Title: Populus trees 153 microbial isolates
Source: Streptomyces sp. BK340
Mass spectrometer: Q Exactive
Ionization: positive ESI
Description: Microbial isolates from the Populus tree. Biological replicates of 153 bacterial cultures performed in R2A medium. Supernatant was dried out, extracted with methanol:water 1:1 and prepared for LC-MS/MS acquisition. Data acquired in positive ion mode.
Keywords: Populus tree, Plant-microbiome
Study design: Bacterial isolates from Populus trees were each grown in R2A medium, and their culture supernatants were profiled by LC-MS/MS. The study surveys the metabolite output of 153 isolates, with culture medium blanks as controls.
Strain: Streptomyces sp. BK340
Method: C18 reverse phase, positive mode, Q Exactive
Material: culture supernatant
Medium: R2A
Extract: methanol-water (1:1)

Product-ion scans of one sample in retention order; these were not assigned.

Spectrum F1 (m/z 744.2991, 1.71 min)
STRONG, >15% at m/z 640.2885, 614.2729, 496.1617, 744.2991, 414.1568, 654.3044, 641.2919.
WEAK, <15% at m/z 638.3110, 615.2763, 514.1713, 700.3101, 497.1642, 397.1295, 468.1679.

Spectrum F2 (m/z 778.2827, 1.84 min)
STRONG, >15% at m/z 597.2462, 734.2930, 598.2484.
WEAK, <15% at m/z 414.1565, 496.1616, 615.2777, 579.2350, 735.2959, 229.1549, 723.2959, 325.1204, 332.0670, 315.0646, 299.0692.

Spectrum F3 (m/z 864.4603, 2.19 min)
STRONG, >15% at m/z 864.4577, 640.2883.
WEAK, <15% at m/z 846.4486, 553.2991, 496.1631, 243.1349, 201.1239, 414.1576, 640.3376, 847.4498, 514.1769, 393.7433, 820.3881, 408.1654.

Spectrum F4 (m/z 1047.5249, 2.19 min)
STRONG, >15% at m/z 243.1341, 669.3822, 427.2558, 201.1235, 443.2507, 639.3721, 227.1394, 409.2452, 670.3845.
WEAK, <15% at m/z 561.3627, 651.3731, 397.2444, 401.2392, 197.1286.

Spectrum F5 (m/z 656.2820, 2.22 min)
STRONG, >15% at m/z 656.2832, 414.1565, 496.1620.
WEAK, <15% at m/z 638.2728, 397.1540, 468.1668, 397.1296, 315.0642, 379.1432, 299.0693, 497.1662, 215.0481, 480.1679, 498.1778.

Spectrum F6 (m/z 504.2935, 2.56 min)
STRONG, >15% at m/z 420.2496, 468.2708, 450.2603, 232.1182, 243.1342, 432.2497.
WEAK, <15% at m/z 309.1815, 421.2527, 469.2739, 301.1550, 291.1703, 337.1758, 201.1233, 451.2637.

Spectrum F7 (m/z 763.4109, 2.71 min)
STRONG, >15% at m/z 243.1343, 201.1235, 521.2823, 321.1660.
WEAK, <15% at m/z 443.2504, 401.2395, 244.1380, 183.1132, 403.1714, 522.2844, 154.0863, 144.1021, 165.1024, 283.1296.
